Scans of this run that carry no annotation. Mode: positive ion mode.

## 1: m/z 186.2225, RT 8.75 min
m/z:
128.1339 128.8293 130.1573 131.1578
Intensity:
9 13 100 12

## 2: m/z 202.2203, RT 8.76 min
m/z:
98.0856 100.1085 117.0654 117.9222 129.1476 142.1581 143.1588 155.9833
Intensity:
16 75 17 3 15 100 21 17

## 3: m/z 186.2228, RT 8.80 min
m/z:
89.9738 99.0573 116.9665 123.1101 128.1375 130.1559 130.8332 131.0516 174.8490 186.2218
Intensity:
15 21 32 22 40 100 7 8 11 50

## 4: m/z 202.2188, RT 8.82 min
m/z:
96.9265 100.1067 101.1114 102.0857 142.1591
Intensity:
8 56 11 6 100

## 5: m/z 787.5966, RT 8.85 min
m/z:
91.0465 98.9764 101.0639 110.0686 125.0053 126.0026 184.0818 186.0791 293.0102 318.1422 332.9391 342.0378 396.0372 420.6885 490.3299 503.4492 531.3754 650.2014 754.4107 770.5723 783.5973 787.5980
Intensity:
1 1 1 1 1 1 5 1 1 1 1 1 1 2 1 1 1 1 1 1 1 100

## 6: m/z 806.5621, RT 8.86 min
m/z:
86.0854 98.9754 104.1012 123.1260 124.9963 146.9885 184.0698 271.2531 294.1064 334.6782 452.1709 496.3391 549.4733 550.3423 579.3069 676.6298 743.5908 748.4810 764.2502 788.5419 804.3276 806.5583
Intensity:
4 4 9 2 44 4 22 2 2 3 2 4 2 2 3 2 2 3 3 3 2 100

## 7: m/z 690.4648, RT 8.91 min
m/z:
124.9986 269.1755 297.8792 309.1563 311.1577 324.0056 332.2117 345.9967 368.0077 410.0646 411.3329 497.3338 508.2971 547.1822 603.0254 645.0554 647.0118 647.9930 653.6138 686.8427 688.4514 690.4694
Intensity:
4 3 3 3 2 3 3 10 3 4 3 4 3 4 7 4 4 3 3 3 3 100

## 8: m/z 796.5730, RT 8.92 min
m/z:
124.9909 184.0703 290.1588 371.3453 384.3167 405.9034 415.1275 437.1557 438.2026 446.7205 460.2338 508.2443 511.2031 529.2765 612.3346 645.8711 655.5421 761.5845 781.5305 789.0753 794.4413 796.5843
Intensity:
29 24 26 28 18 27 21 20 21 22 21 27 22 20 24 30 36 21 20 23 29 100

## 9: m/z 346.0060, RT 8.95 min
m/z:
97.0740 98.0851 99.0863 99.9500 100.9449 102.9496 111.0853 112.0965 115.9996 130.9638 132.9746 133.9792 214.1872 258.0273 260.0253 300.0146 302.0214 303.0264 313.2813 326.2411 344.2914 346.0031
Intensity:
15 6 15 6 8 10 25 100 6 12 7 6 5 24 8 6 90 18 5 5 5 35

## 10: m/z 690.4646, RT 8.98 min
m/z:
99.0964 124.9923 261.1167 265.1476 300.2846 323.9995 344.0041 345.1434 346.0036 349.9302 355.2497 368.9634 390.2687 425.9955 518.9619 551.7074 584.3369 603.0440 629.3382 647.0154 664.1561 690.4616
Intensity:
3 12 2 3 3 3 3 3 6 4 2 3 2 3 4 3 3 3 2 4 2 100

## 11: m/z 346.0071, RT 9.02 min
m/z:
84.9526 97.0750 99.0897 105.0727 111.1004 112.1005 113.0974 130.9700 131.9692 133.9838 159.0216 163.8004 243.0050 258.0267 300.0058 302.0156 303.0058 309.2456 326.1379 327.1452 329.2528 346.0070
Intensity:
6 5 11 7 9 69 7 6 12 5 5 5 5 19 5 100 12 5 5 5 5 20

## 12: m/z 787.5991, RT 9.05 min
m/z:
98.9783 124.9996 126.9993 144.0140 184.0768 185.0744 204.0505 315.0806 316.1234 361.2649 415.2058 445.4490 506.2287 507.3593 526.3210 544.4554 548.2639 622.5044 691.0037 756.5414 783.5386 787.5995
Intensity:
2 4 1 1 6 2 1 1 1 1 1 1 1 1 1 1 1 1 1 1 1 100

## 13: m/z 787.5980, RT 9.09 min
m/z:
93.0670 104.1078 124.9969 127.0027 184.0822 184.9635 185.0695 186.0709 390.3727 429.3472 462.2172 492.2588 588.6248 606.5404 647.0441 686.2295 693.1498 712.2979 732.5787 742.3152 771.3740 787.6028
Intensity:
1 3 4 1 3 1 2 1 1 1 1 1 1 1 1 1 1 1 1 1 1 100

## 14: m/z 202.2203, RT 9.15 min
m/z:
96.9296 100.1109 101.0286 102.0799 130.1527 142.1566 143.1660 144.1407 202.2209
Intensity:
14 98 8 18 16 100 49 17 29

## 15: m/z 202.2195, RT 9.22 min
m/z:
97.9318 100.1078 101.1163 103.0866 112.0936 128.1336 142.0525 142.1609 146.1551 147.9299 188.0824
Intensity:
13 27 6 15 17 10 4 100 16 2 3

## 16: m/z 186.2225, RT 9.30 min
m/z:
82.0257 100.1150 122.0677 128.1351 130.1596 130.9642 131.1589 141.0600 186.2230
Intensity:
13 9 15 13 100 8 24 14 32

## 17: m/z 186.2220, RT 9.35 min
m/z:
53.9339 128.1362 130.0991 130.1571 130.9889 131.1451
Intensity:
5 13 5 100 2 14

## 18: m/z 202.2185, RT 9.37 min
m/z:
94.0571 100.1060 101.1144 102.0828 116.0507 129.1348 142.1546 143.1593
Intensity:
14 97 14 16 3 16 100 39

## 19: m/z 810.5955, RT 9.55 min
m/z:
95.0816 98.9776 104.1041 124.9986 125.9978 128.0552 145.0123 184.0761 185.0803 374.2044 391.6666 468.3641 524.3835 553.5211 691.3000 794.6869 807.4844 808.1837 810.5996
Intensity:
1 3 6 25 1 1 1 33 2 1 1 1 1 1 1 1 1 1 100

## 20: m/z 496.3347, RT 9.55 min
m/z:
86.0894 98.9794 104.1044 124.9978 125.9966 184.0739 258.1068 313.2724 478.3304 479.3289 494.3145 496.3386
Intensity:
3 29 30 100 3 25 3 7 28 8 3 90

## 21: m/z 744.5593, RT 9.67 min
m/z:
104.0988 105.1074 109.0946 125.0042 184.0772 283.2542 306.2719 382.0338 400.3387 430.1755 443.8443 503.7884 601.2506 603.2930 603.5306 604.5341 605.5451 606.5461 676.2870 741.4912 742.4988 744.5559
Intensity:
4 2 2 12 6 3 3 2 2 2 2 2 2 2 33 23 14 9 2 3 32 100

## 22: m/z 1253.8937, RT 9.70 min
m/z:
104.1046 184.0762 478.3276 496.3379 497.3401 498.3426 510.3499 758.5647 759.5693 760.5807 761.5880 762.5845 1253.9003
Intensity:
18 14 7 100 25 4 2 38 18 27 10 3 34

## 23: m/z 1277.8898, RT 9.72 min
m/z:
104.1042 184.0755 478.3260 479.3268 496.3385 497.3424 498.3446 510.3571 518.3129 782.5642 783.5732 784.5818 785.5906 786.5981 787.6028 1277.9017
Intensity:
14 13 4 2 100 24 5 2 2 35 16 16 9 18 7 24

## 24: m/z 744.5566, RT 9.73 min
m/z:
97.0567 104.1030 107.0872 122.1168 123.1167 124.9983 184.0740 239.2331 299.2553 306.3053 308.2948 474.2330 547.3384 602.5071 603.5364 603.7437 604.3040 604.5264 605.5320 606.5475 742.5012 744.5610
Intensity:
2 7 3 2 4 12 18 3 3 2 3 3 2 2 60 7 2 27 16 7 34 100

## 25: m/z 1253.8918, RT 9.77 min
m/z:
104.1044 184.0775 478.3247 496.3375 497.3405 498.3390 510.3516 758.5652 759.5740 760.5764 761.5846 762.5881 1253.8990
Intensity:
17 15 7 100 27 3 3 42 19 33 15 3 41

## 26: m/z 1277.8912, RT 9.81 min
m/z:
104.1040 184.0749 478.3261 496.3370 497.3419 498.3330 510.3554 518.3170 522.3511 782.5679 783.5682 784.5737 785.5867 786.5941 787.5883 1277.8936
Intensity:
15 6 5 100 26 4 4 3 3 40 15 10 8 19 9 27

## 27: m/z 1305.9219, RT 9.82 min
m/z:
104.1042 184.0802 478.3255 496.3399 497.3380 498.3517 518.3262 522.3451 546.3590 760.5720 782.5679 783.5753 807.5770 808.5817 809.5692 810.5984 811.6044 812.6107 813.6114 1302.9130 1303.9005 1305.9358
Intensity:
18 5 5 100 26 4 3 5 4 2 3 3 3 15 4 39 23 17 6 4 10 29

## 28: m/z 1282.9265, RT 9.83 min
m/z:
104.1038 184.0764 478.3196 496.3339 497.3388 498.3381 510.3521 522.3621 523.3459 759.5625 760.5753 782.5469 783.5675 784.5859 785.5693 786.5975 787.5932 788.6066 1278.8846 1279.9092 1280.9192 1282.9357
Intensity:
29 6 5 100 42 8 4 10 4 4 5 5 10 16 11 37 23 6 7 18 13 31

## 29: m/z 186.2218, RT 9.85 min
m/z:
128.1494 130.1547 131.1581 143.9578
Intensity:
19 100 25 14

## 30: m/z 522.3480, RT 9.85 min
m/z:
98.9808 104.1042 105.1057 124.9973 184.0762 258.1055 339.2910 504.3435 505.3489 520.3431 522.3517
Intensity:
3 35 1 13 1 1 1 11 3 3 100

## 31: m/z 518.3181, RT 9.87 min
m/z:
98.9885 104.1048 116.9932 124.9961 136.9996 295.7552 304.7605 314.2832 339.2907 357.1617 358.1664 362.2660 427.9447 459.2437 459.7729 460.2509 461.2421 478.3178 500.4015 502.4533 504.3438 518.3229
Intensity:
7 100 6 18 5 4 6 5 10 5 3 6 5 78 4 29 6 6 6 4 11 76

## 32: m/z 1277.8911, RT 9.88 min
m/z:
104.1041 184.0731 478.3169 496.3355 497.3376 504.3383 510.3526 520.3325 522.3546 523.3571 524.3826 758.5700 759.5669 760.5762 761.5891 782.5620 783.5752 784.5797 785.5543 786.5919 787.5949 1277.8931
Intensity:
22 10 6 100 24 3 4 3 64 20 3 26 9 18 6 33 19 15 3 22 6 20

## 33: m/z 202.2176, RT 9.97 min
m/z:
100.0180 100.1072 101.1105 120.1102 142.1598 143.1594 184.7813
Intensity:
2 91 24 3 100 14 3

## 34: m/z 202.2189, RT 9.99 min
m/z:
100.1094 142.1609 143.1593
Intensity:
61 100 11

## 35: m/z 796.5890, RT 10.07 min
m/z:
104.0994 124.9985 126.0107 440.3832 484.2914 537.4483 575.4753 577.5523 621.4753 655.6345 735.7313 737.4693 738.4951 738.6833 760.5917 762.5760 770.2370 780.5318 781.5355 783.5344 784.5458 787.6442
Intensity:
71 66 56 35 40 40 34 38 44 44 44 85 38 57 34 41 81 88 43 100 51 65

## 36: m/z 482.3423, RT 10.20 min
m/z:
95.0892 98.9843 104.1045 124.9969 310.3054 341.3025 342.3038 343.2969 349.2621 421.2704 464.3044 480.3438
Intensity:
3 8 71 11 5 100 24 5 2 4 2 18

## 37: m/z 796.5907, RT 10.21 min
m/z:
104.1043 105.1016 119.0755 124.9941 184.0730 185.1003 306.1935 323.2261 518.4800 526.3261 655.5438 699.5760 727.2810 738.4775 739.4734 741.1579 745.0715 780.5536 782.5515 783.5560 788.5540 796.5953
Intensity:
14 8 6 35 12 6 7 10 5 8 12 7 7 8 7 8 5 7 6 8 8 100

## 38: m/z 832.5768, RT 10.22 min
m/z:
76.0987 119.0682 147.0010 184.0827 376.3510 470.2617 548.3204 575.4848 576.4946 629.5179 649.5164 650.5814 651.5729 692.6322 737.5325 759.6041 761.5729 768.8383 774.9609 797.4908 812.1476 832.5698
Intensity:
17 19 50 39 19 22 20 21 21 15 18 22 20 19 17 19 26 20 13 15 34 100

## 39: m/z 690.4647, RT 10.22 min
m/z:
104.1053 125.0021 143.0057 184.0815 290.9100 309.2216 379.2560 397.2794 419.2474 470.4764 502.9849 503.2784 550.3586 551.5119 591.2761 636.4058 673.4365 687.0580 687.4167 687.6864 688.5218 690.4714
Intensity:
3 4 3 6 1 2 1 2 2 2 1 4 2 2 2 2 5 2 2 3 12 100

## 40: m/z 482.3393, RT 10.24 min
m/z:
98.9779 104.1066 105.1072 124.9992 267.2623 310.3063 311.3171 341.3035 342.3037 421.2742 422.2759 423.2796 464.3000 480.3533
Intensity:
8 59 4 10 2 8 3 100 19 4 2 3 3 6

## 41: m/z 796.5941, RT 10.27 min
m/z:
86.0901 97.0990 104.1062 124.9967 146.9824 184.0727 264.2614 492.5611 500.7755 511.3581 517.3892 653.6956 655.5695 737.4326 738.5220 739.4411 761.6354 780.5412 782.5496 783.6761 786.5699 796.5984
Intensity:
10 5 12 9 5 17 6 6 4 5 5 10 15 5 4 8 6 10 10 5 6 100

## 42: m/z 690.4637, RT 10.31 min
m/z:
125.0014 130.1456 313.2316 415.3342 433.3170 496.3681 503.2996 508.3811 510.7090 551.4885 552.4854 563.5475 588.6375 603.0090 615.4632 630.8254 645.4368 671.4969 673.4163 686.7800 688.4661 690.4683
Intensity:
3 3 3 3 2 2 4 2 2 4 2 2 3 2 2 4 3 2 5 2 4 100

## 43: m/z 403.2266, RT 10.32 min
m/z:
111.0074 111.1329 112.0432 118.0891 129.0231 138.9980 157.0047 237.7578 247.9445 259.2053 269.2406 277.2167 296.2500 356.2657 366.3083 370.2894 392.2489
Intensity:
82 12 19 16 59 100 35 35 9 28 15 45 14 30 24 25 27

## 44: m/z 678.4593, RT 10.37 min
m/z:
86.0728 104.0999 125.0005 184.0766 291.2335 313.2663 395.2275 478.2194 494.3827 517.1199 517.3604 540.4273 631.5352 658.4421 659.4992 660.4395 661.4221 662.4264 674.6279 675.4438 675.6357 676.4670
Intensity:
16 10 42 16 16 9 15 9 8 11 10 11 10 9 11 12 25 17 12 30 14 100

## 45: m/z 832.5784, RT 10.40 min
m/z:
98.9780 137.1772 184.0882 292.2250 315.6709 342.2781 398.2757 412.3212 445.3152 568.5213 575.5215 650.5076 651.4976 651.6688 674.4189 773.4724 774.5324 775.5516 776.4825 788.1741 827.8041 832.5866
Intensity:
8 5 7 7 6 5 12 4 7 7 23 12 15 9 4 7 6 5 5 5 4 100

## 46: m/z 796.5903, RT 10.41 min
m/z:
124.9915 184.0759 297.3067 476.2813 583.3660 656.5754 699.5579 721.4758 723.5020 725.5052 737.4268 739.4449 740.4763 742.4857 766.5530 779.4799 780.5858 781.5497 782.2326 782.5403 783.5673 786.6252
Intensity:
100 47 22 22 33 27 19 19 19 18 27 38 25 24 18 19 40 21 22 71 18 25

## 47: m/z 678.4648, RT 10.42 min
m/z:
97.0590 98.9789 104.0998 125.0001 184.0645 290.1006 365.3323 379.2404 383.3211 394.1899 493.4110 530.3214 617.2997 639.3409 658.3297 659.4009 661.4195 662.5734 675.4673 675.9350 676.4454 678.4650
Intensity:
3 12 4 8 11 3 3 3 3 3 4 3 4 3 3 3 6 4 11 3 24 100

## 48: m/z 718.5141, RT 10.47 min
m/z:
104.1016 124.9902 126.0055 143.0023 184.0724 185.0766 280.2864 331.2486 440.3289 575.5310 577.5161 578.5244 578.6841 650.4372 684.3968 699.4553 700.4409 701.4635 703.4914 714.6085 715.4659 716.4846
Intensity:
34 10 10 8 19 12 10 9 12 8 100 30 10 8 11 16 8 11 9 9 31 80

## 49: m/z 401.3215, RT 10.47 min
m/z:
93.0632 95.0735 111.0083 122.9627 129.0145 259.2094 274.2130 277.2148 278.1338 278.2586 280.9539 295.2277 296.2213 299.1612 304.2561 310.1870 321.2470 358.2605 363.9235 365.2859 366.2914 381.1145
Intensity:
14 18 13 8 17 12 8 82 5 12 11 100 22 13 10 10 10 11 11 27 10 5

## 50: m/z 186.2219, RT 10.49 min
m/z:
128.1364 130.0925 130.1575 186.2183
Intensity:
19 7 100 27

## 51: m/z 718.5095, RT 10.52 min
m/z:
104.1147 105.1086 117.0635 124.9969 184.0680 282.2777 299.8592 308.2938 346.0081 403.8210 577.5101 578.5164 579.5224 580.5427 622.3901 633.5070 646.0883 663.4371 701.4554 715.4526 716.4764 718.5109
Intensity:
12 4 4 19 6 4 4 4 4 4 43 21 11 4 4 4 4 3 4 9 33 100

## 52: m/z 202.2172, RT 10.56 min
m/z:
99.9328 100.1076 101.1085 128.1371 142.0126 142.1563 143.1553 144.0513 146.1529 185.0713
Intensity:
3 100 14 3 2 98 20 9 11 9

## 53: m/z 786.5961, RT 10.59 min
m/z:
86.0894 98.9804 104.1048 124.9971 184.0763 185.0757 786.5994
Intensity:
1 2 2 12 11 2 100

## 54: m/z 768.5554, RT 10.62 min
m/z:
95.0820 98.9880 105.0633 119.0773 125.0042 130.0342 131.1002 161.1451 184.0688 341.2979 437.3240 527.3164 627.5310 628.5408 629.5413 630.5579 723.5020 756.5189 758.5561 760.6289 766.1453 766.5681
Intensity:
7 7 4 6 7 3 5 4 25 14 3 4 100 47 13 17 4 3 4 7 3 97

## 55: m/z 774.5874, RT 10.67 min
m/z:
125.0008 184.0703 294.3196 307.2933 309.2169 316.1960 325.3144 385.2673 386.2798 387.2879 392.2624 393.1946 508.3209 510.3654 632.5436 635.5147 636.5657 716.5112 746.6062 756.5908 757.5612 774.5827
Intensity:
11 18 3 4 3 5 4 16 3 13 3 3 5 3 5 6 6 5 4 6 5 100

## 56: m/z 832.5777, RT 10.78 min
m/z:
109.1109 146.9800 184.0772 269.2447 296.0750 327.2866 341.2928 371.3170 407.9377 469.2444 489.2398 565.0132 575.4842 650.3970 677.4557 760.5657 773.4861 774.5114 775.5432 776.3085 815.5366 832.5712
Intensity:
20 17 16 7 9 8 20 7 15 9 11 8 7 8 8 11 8 20 8 11 6 100

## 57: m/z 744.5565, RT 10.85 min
m/z:
86.0995 98.9790 104.0999 109.1025 124.9976 143.0092 184.0666 307.2760 482.3132 547.3229 548.3082 603.5344 604.5350 605.5422 605.7405 606.5227 698.1582 741.5058 742.1968 742.5088 742.8051 744.5566
Intensity:
2 5 5 4 7 2 4 2 5 6 3 68 29 10 3 2 2 3 2 38 3 100

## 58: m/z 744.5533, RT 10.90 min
m/z:
95.0812 96.0900 98.9783 104.1117 119.0835 121.0980 125.0000 184.0738 409.3262 451.3206 482.3352 503.2858 548.3314 603.5327 604.5360 604.7482 605.5312 606.5350 625.0081 741.4968 742.5172 744.5615
Intensity:
3 2 7 9 3 3 11 10 3 3 5 2 2 100 55 3 15 5 3 3 46 94

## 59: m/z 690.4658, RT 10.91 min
m/z:
124.9939 126.0405 184.0791 307.2569 343.2521 374.2067 415.2400 464.3097 478.3320 497.4563 503.3070 546.3653 551.4965 620.4691 625.7639 629.3375 666.4155 673.4492 687.4792 687.7870 688.4760 690.4700
Intensity:
6 3 2 2 3 2 3 3 2 2 2 2 2 2 2 4 2 2 2 2 11 100

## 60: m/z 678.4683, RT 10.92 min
m/z:
98.9756 104.1045 124.9993 127.0038 184.0728 264.0286 269.1656 352.3309 439.2172 444.0050 459.2775 522.3340 535.4825 536.4373 537.2653 658.4224 661.4312 663.4329 675.4218 676.4561 676.6875 678.4632
Intensity:
2 3 3 2 7 3 3 2 3 3 3 3 3 3 3 2 6 2 5 31 2 100

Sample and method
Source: Homo sapiens
Mass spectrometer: micrOTOF-Q II
Title: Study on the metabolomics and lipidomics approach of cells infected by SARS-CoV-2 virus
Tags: mass spectrometry, metabolomics, lipidomics, SARS-CoV-2
